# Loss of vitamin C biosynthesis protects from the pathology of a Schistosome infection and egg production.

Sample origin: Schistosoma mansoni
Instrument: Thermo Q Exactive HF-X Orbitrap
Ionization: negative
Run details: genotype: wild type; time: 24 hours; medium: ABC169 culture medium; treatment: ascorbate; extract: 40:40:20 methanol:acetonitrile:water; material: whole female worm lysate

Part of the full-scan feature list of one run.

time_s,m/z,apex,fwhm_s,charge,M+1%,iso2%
820,165.015,2.4e5,22,-,-,-
822,88.040,1.2e6,72,-,-,-
823,156.991,1.7e6,23,-,-,-
823,101.024,1.2e6,29,-,-,-
824,121.031,6.1e5,8,-,-,-
826,89.024,2.1e6,7,-,-,-
826,94.981,1.9e6,5,-,-,-
826,334.969,1.2e5,112,-,-,-
827,238.892,6.0e5,12,-,-,-
827,165.059,3.7e5,42,-,-,-
827,142.020,2.4e5,269,-,-,-
827,330.921,1.7e5,86,-,-,-
827,141.019,8.4e4,12,-,-,-
829,137.004,1.6e6,22,1,3,-
829,179.056,1.5e6,9,-,-,-
829,260.874,8.4e4,10,-,-,-
830,94.993,3.6e5,47,-,-,-
830,120.972,9.1e4,49,-,-,-
831,101.061,1.8e6,9,-,-,-
835,116.929,1.9e6,25,-,-,-
835,121.005,1.1e5,57,-,-,-
835,147.030,9.6e4,41,-,-,-
837,352.925,1.2e5,98,-,-,-
838,137.940,2.4e5,203,-,-,-
838,172.830,1.9e5,50,-,-,-
838,116.972,1.7e5,106,-,-,-
838,165.026,8.6e4,36,-,-,-
840,179.056,1.7e6,19,-,-,-
840,99.006,8.4e5,238,-,-,-
840,135.945,5.9e5,291,-,-,-
840,165.015,2.5e5,17,-,-,-
841,165.059,3.6e5,36,-,-,-
842,128.035,1.8e6,6,-,-,-
842,94.993,3.6e5,38,-,-,-
843,137.004,1.8e6,12,-,-,-
843,121.039,1.1e5,20,-,-,-
843,297.153,9.1e4,31,-,-,-
844,101.061,1.7e6,16,-,-,-
844,165.024,1.9e5,7,-,-,-
845,210.932,3.5e5,117,-,-,-
845,165.023,2.5e5,22,-,-,-
847,208.935,7.2e5,125,-,-,-
847,299.002,1.6e5,120,-,-,-
848,224.166,1.7e5,192,-,-,-
849,94.981,2.2e6,7,-,-,-
849,223.020,1.5e5,103,-,-,-
850,101.024,1.1e6,14,-,-,-
852,179.056,1.9e6,9,-,-,-
852,164.980,4.5e5,35,-,-,-
852,172.970,4.1e5,143,-,-,-
852,196.970,2.1e5,74,-,-,-
852,339.200,8.4e4,31,-,-,-
853,237.092,2.6e5,5,-,-,-
853,263.035,2.5e5,127,-,-,-
853,165.025,9.7e4,36,-,-,-
855,328.925,8.2e5,124,-,-,-
855,145.062,1.6e5,57,-,-,-
856,388.892,2.3e5,126,-,-,-
857,165.015,2.0e5,16,-,-,-
857,232.937,1.0e5,19,-,-,-
858,156.991,1.7e6,16,-,-,-
858,88.040,1.2e6,17,-,-,-
858,154.960,2.6e5,147,-,-,-
858,238.994,9.7e4,66,-,-,-
859,214.981,6.4e5,140,-,-,-
859,170.833,4.0e5,52,-,-,-
859,165.060,3.6e5,15,-,-,-
859,165.015,3.1e5,24,-,-,-
859,154.062,2.6e5,13,-,-,-
859,165.023,2.6e5,21,-,-,-
859,168.836,2.5e5,16,-,-,-
859,180.018,2.2e5,129,-,-,-
859,125.900,1.0e5,15,-,-,-
859,165.033,1.0e5,5,-,-,-
859,114.980,9.6e4,30,-,-,-
859,172.832,8.8e4,15,-,-,-
862,172.958,1.4e6,5,-,-,-
863,101.061,1.7e6,17,-,-,-
863,250.948,4.7e5,120,-,-,-
863,292.958,3.2e5,106,-,-,-
864,101.024,9.7e5,12,-,-,-
864,222.028,2.6e5,111,-,-,-
864,329.925,1.6e5,47,-,-,-
864,240.081,1.5e5,75,-,-,-
865,180.060,1.5e5,73,-,-,-
866,119.038,8.3e4,9,-,-,-
867,256.992,7.1e5,132,1,6,-
867,139.007,1.3e5,37,-,-,-
867,103.040,8.3e4,29,-,-,-
869,408.899,1.6e5,83,-,-,-
869,255.310,9.9e4,81,-,-,-
870,161.046,3.1e5,216,-,-,-
